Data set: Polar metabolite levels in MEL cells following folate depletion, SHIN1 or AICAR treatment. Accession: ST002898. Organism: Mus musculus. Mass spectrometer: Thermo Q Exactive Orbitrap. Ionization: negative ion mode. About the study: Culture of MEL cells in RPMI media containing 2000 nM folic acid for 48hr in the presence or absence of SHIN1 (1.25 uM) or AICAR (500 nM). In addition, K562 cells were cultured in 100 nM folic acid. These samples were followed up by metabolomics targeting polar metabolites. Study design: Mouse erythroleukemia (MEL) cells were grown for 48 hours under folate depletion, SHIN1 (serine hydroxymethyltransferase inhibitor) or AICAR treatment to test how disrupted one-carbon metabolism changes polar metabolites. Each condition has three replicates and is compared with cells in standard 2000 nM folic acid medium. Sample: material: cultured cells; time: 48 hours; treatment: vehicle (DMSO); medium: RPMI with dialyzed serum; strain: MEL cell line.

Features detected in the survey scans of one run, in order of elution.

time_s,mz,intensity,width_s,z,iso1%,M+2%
731,78.959,2.6e5,14,-,-,-
731,111.020,2.5e5,19,-,-,-
731,526.911,2.1e5,16,1,20,-
731,522.940,1.7e5,12,-,-,-
731,323.028,1.6e5,14,-,-,-
731,407.027,1.4e5,16,-,-,-
731,436.956,1.3e5,9,-,-,-
731,844.932,9.3e4,9,-,-,-
731,296.990,7.8e4,28,-,-,-
731,446.037,7.1e4,12,-,-,-
734,85.029,5.3e5,12,-,-,-
734,191.012,3.9e5,14,-,-,-
734,314.015,3.5e5,16,1,14,-
734,421.959,2.9e5,9,-,-,-
734,290.967,2.8e5,16,-,-,-
734,90.971,2.7e5,188,-,-,-
734,217.015,1.9e5,16,-,-,-
734,191.008,1.6e5,19,-,-,-
734,520.906,1.1e5,19,-,-,-
734,74.994,1.0e5,340,-,-,-
734,379.032,8.5e4,16,-,-,-
734,270.025,7.3e4,53,-,-,-
734,246.977,6.5e4,12,-,-,-
734,422.461,6.4e4,9,-,-,-
734,422.038,6.3e4,9,-,-,-
734,358.960,6.2e4,9,-,-,-
736,168.990,7.2e5,16,2,11,-
736,212.989,6.5e5,14,1,12,16
736,293.997,6.2e5,23,-,-,-
736,230.999,5.3e5,14,1,12,14
736,87.008,4.9e5,9,-,-,-
736,360.970,4.3e5,19,-,-,-
736,76.970,3.5e5,297,-,-,-
736,259.021,2.1e5,16,-,-,-
736,335.042,1.8e5,19,-,-,-
736,391.032,1.6e5,12,-,-,-
736,126.988,1.3e5,14,-,-,-
736,213.001,1.3e5,14,-,-,-
736,398.955,8.5e4,16,-,-,-
736,678.987,7.3e4,12,-,-,-
738,371.974,5.8e5,23,-,-,-
738,231.014,5.2e5,16,1,9,-
738,191.028,4.8e5,21,-,-,-
738,191.027,3.4e5,19,-,-,-
738,191.031,1.7e5,21,-,-,-
738,264.951,1.1e5,35,-,-,-
738,125.024,9.8e4,80,-,-,-
738,449.951,8.9e4,19,-,-,-
738,191.037,8.1e4,12,-,-,-
738,277.020,6.2e4,21,-,-,-
741,259.009,8.1e5,16,1,9,-
741,450.948,3.3e5,21,1,22,-
741,215.019,2.2e5,21,-,-,-
741,316.067,9.5e4,23,-,-,-
741,205.035,9.2e4,19,-,-,-
741,252.981,7.3e4,16,-,-,-
741,191.089,7.1e4,19,-,-,-
743,201.040,6.7e4,19,-,-,-
743,154.014,6.1e4,33,-,-,-
745,368.999,3.8e5,16,1,9,-
745,604.070,3.4e5,14,1,14,-
745,176.527,2.2e5,14,2,18,-
745,388.052,1.2e5,23,-,-,-
745,249.025,1.1e5,16,-,-,-
745,301.531,8.8e4,14,-,-,-
745,357.066,6.4e4,12,-,-,-
748,402.011,2.3e5,16,-,-,-
748,248.041,2.0e5,14,-,-,-
748,376.042,1.7e5,12,-,-,-
748,521.956,1.3e5,16,1,25,-
748,525.925,1.1e5,14,-,-,-
748,204.051,8.7e4,9,-,-,-
748,492.961,8.2e4,12,-,-,-
748,174.988,8.1e4,19,-,-,-
748,421.062,6.9e4,14,-,-,-
748,183.996,6.1e4,9,-,-,-
750,260.474,3.2e5,14,2,21,-
750,358.041,3.2e5,23,-,-,-
750,252.467,3.0e5,16,2,16,-
750,361.041,3.0e5,19,1,11,-
750,291.035,2.9e5,37,1,11,-
750,96.977,1.8e5,19,-,-,-
750,233.030,1.1e5,16,-,-,-
750,286.056,8.2e4,16,-,-,-
750,359.026,7.2e4,26,-,-,-
750,295.996,6.6e4,16,-,-,-
752,175.024,6.1e5,16,1,9,-
752,127.003,3.7e5,23,-,-,-
752,274.020,3.0e5,16,-,-,-
752,331.030,2.7e5,23,1,14,-
752,85.029,1.6e5,19,-,-,-
752,247.009,1.2e5,14,-,-,-
752,299.052,1.2e5,14,-,-,-
752,230.030,1.2e5,16,-,-,-
752,346.041,9.9e4,42,-,-,-
752,377.047,9.3e4,16,-,-,-
752,292.067,6.1e4,26,-,-,-
755,124.988,3.1e5,14,-,-,-
755,154.998,2.3e5,174,-,-,-
755,333.046,1.3e5,28,-,-,-
755,288.036,9.5e4,47,-,-,-
755,204.015,6.5e4,16,-,-,-
757,346.078,6.6e5,19,1,14,-
757,318.083,5.6e5,21,1,13,-
757,100.985,4.0e5,45,-,-,-
757,154.965,3.5e5,16,-,-,-
757,197.986,1.9e5,16,-,-,-
757,186.041,1.2e5,26,-,-,-
757,390.094,8.1e4,16,-,-,-
757,494.041,7.2e4,19,-,-,-
757,371.025,7.1e4,19,-,-,-
759,307.030,1.8e5,23,1,13,-
759,261.025,1.3e5,57,-,-,-
759,412.049,8.7e4,16,-,-,-
762,289.020,2.4e5,16,1,13,-
762,135.971,8.7e4,195,-,-,-
762,328.031,7.7e4,37,-,-,-
764,331.042,3.1e5,19,1,11,-
764,130.998,1.5e5,36,-,-,-
764,461.057,1.4e5,19,-,-,-
764,317.062,1.4e5,16,-,-,-
764,255.025,1.0e5,14,-,-,-
764,339.057,9.3e4,16,-,-,-
766,304.031,7.2e5,19,1,10,-
766,260.041,1.4e5,19,-,-,-
769,352.045,2.2e5,12,1,15,-
771,300.036,3.5e5,16,1,12,-
771,272.041,2.7e5,14,1,9,-
771,96.977,1.5e5,9,-,-,-
771,343.042,1.2e5,14,-,-,-
773,337.041,5.1e5,16,1,13,-
773,198.954,2.0e5,299,-,-,-
773,326.043,9.9e4,14,-,-,-
778,259.009,9.2e5,20,1,10,2
778,143.035,3.1e5,20,-,-,-
778,290.051,2.6e5,24,1,10,-
778,215.019,2.2e5,27,1,10,-
778,201.004,1.1e5,40,-,-,-
778,279.052,6.1e4,11,-,-,-
780,75.009,5.7e5,74,-,-,-
780,189.004,3.7e5,14,1,6,-
782,388.944,9.4e4,36,-,-,-
785,579.027,2.7e5,14,1,17,-
785,258.025,1.4e5,15,-,-,-
786,146.993,2.6e5,14,-,-,-
786,200.020,9.2e4,99,-,-,-
786,276.036,9.1e4,12,-,-,-
788,465.093,5.6e5,12,1,16,-
788,350.036,2.5e5,12,-,-,-
788,272.471,1.3e5,15,2,20,-
788,78.959,8.3e4,20,-,-,-
788,248.023,8.2e4,12,1,23,-
788,479.067,6.4e4,13,-,-,-
789,361.041,6.4e5,12,1,10,3
789,374.036,3.1e5,15,1,18,-
789,442.017,2.0e5,15,1,13,-
789,198.988,1.5e5,19,-,-,-
789,565.933,1.5e5,16,1,38,23
789,243.014,1.1e5,33,-,-,-
789,559.930,8.1e4,13,-,-,-
789,177.004,7.8e4,16,-,-,-
789,141.019,7.3e4,39,-,-,-
789,157.014,7.2e4,27,-,-,-
789,532.967,6.5e4,12,2,48,-
792,376.052,8.1e4,18,-,-,-
795,321.046,1.8e5,13,1,10,-
797,231.014,6.4e5,16,1,8,-
797,453.066,6.4e5,12,1,13,3
797,226.029,4.4e5,12,2,17,-
797,159.030,3.0e5,12,1,6,-
797,163.025,2.4e5,12,-,-,-
797,166.054,1.9e5,366,-,-,-
797,245.030,7.0e4,43,-,-,-
797,475.049,6.4e4,10,-,-,-
798,271.009,1.7e5,22,-,-,-
798,96.977,1.5e5,39,-,-,-
798,316.981,1.0e5,42,-,-,-
798,235.009,9.3e4,12,-,-,-
798,239.003,8.9e4,112,-,-,-
798,334.991,7.3e4,74,-,-,-
798,332.062,6.8e4,15,-,-,-
800,289.020,1.8e5,22,1,13,-
801,301.020,7.5e4,27,-,-,-
801,132.030,7.3e4,33,-,-,-
803,343.042,4.8e5,13,1,13,4
803,271.057,9.9e4,15,-,-,-
804,332.026,2.8e5,45,1,14,-
804,275.004,2.4e5,16,1,13,-
804,204.999,2.0e5,18,-,-,-
804,341.026,7.9e4,13,-,-,-
804,204.015,7.3e4,31,-,-,-
806,161.009,9.1e5,31,1,6,-
806,273.025,4.2e5,21,1,11,-
806,124.988,1.2e5,56,-,-,-
806,316.031,6.9e4,46,-,-,-
807,153.112,3.3e5,18,-,-,-
813,394.063,9.7e4,15,-,-,-
815,350.036,2.2e5,13,1,11,-
816,115.999,2.0e5,13,-,-,-
816,313.031,1.8e5,16,1,15,-
